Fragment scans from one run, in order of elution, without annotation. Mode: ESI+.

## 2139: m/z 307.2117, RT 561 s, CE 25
Intense, 30-100%: [171.0139,307.2117,239.1128]
Moderate, 5-30%: [155.0190,223.1179,172.0137,240.1141]

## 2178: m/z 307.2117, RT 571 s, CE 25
Intense, 30-100%: [171.0139,307.2117,239.1128]
Moderate, 5-30%: [153.0033,221.1023,289.2012,155.0190,223.1179,172.0137,240.1141]

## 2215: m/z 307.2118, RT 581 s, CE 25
Intense, 30-100%: [171.0139,307.2117,239.1128]
Moderate, 5-30%: [155.0190,223.1179,172.0136,240.1142]

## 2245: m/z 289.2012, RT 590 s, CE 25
Intense, 30-100%: [171.0139,202.0777,153.0033]
Moderate, 5-30%: [239.1124,227.2009,57.0700,155.0190,150.9366,150.9264,150.9687]

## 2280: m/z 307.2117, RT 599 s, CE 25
Intense, 30-100%: [171.0139,307.2118,239.1129]
Moderate, 5-30%: [155.0190,223.1179,172.0136,240.1141]

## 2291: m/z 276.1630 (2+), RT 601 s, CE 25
Intense, 30-100%: [116.0705,202.0777,211.1443]
Moderate, 5-30%: [227.1031,84.0445,173.5453,235.1691,86.0965,308.1968,323.1729]

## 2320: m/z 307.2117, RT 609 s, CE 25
Intense, 30-100%: [171.0140,307.2117,239.1128]
Moderate, 5-30%: [155.0190,223.1179,172.0137,240.1140]
Faint, 0-5%: [153.0033]

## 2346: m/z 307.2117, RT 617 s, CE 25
Intense, 30-100%: [171.0140,307.2117,239.1128]
Moderate, 5-30%: [155.0190,223.1180,172.0136,240.1144]

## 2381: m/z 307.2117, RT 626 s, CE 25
Intense, 30-100%: [171.0139,307.2118,239.1129]
Moderate, 5-30%: [155.0190,223.1178,172.0137,240.1142]
Faint, 0-5%: [153.0033]

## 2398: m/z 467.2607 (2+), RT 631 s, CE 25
Intense, 30-100%: [467.2625,351.2090,205.1183,202.0777]
Moderate, 5-30%: [729.4060,519.2678,365.2071,173.5456,351.7104,458.2560]

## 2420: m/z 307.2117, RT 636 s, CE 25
Intense, 30-100%: [171.0139,307.2118,239.1129]
Moderate, 5-30%: [155.0190,223.1179,172.0137,240.1142]

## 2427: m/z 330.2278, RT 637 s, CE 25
Intense, 30-100%: [171.0139,307.2118,239.1128]
Moderate, 5-30%: [98.9842,155.0190,308.2135,172.0137,223.1179,240.1141]

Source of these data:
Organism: Homo sapiens
Acquired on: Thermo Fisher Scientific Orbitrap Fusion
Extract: methanol
Material: breast milk
Clinical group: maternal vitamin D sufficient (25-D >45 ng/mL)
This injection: sample source: Maternal Breast Milk MS Ionization; vitamin d status: High; chromatography: Reversed phase; Phenomenex Luna C18 (100 mm x 1 mm, 3-micron, 100 angstrom Pore)
Title: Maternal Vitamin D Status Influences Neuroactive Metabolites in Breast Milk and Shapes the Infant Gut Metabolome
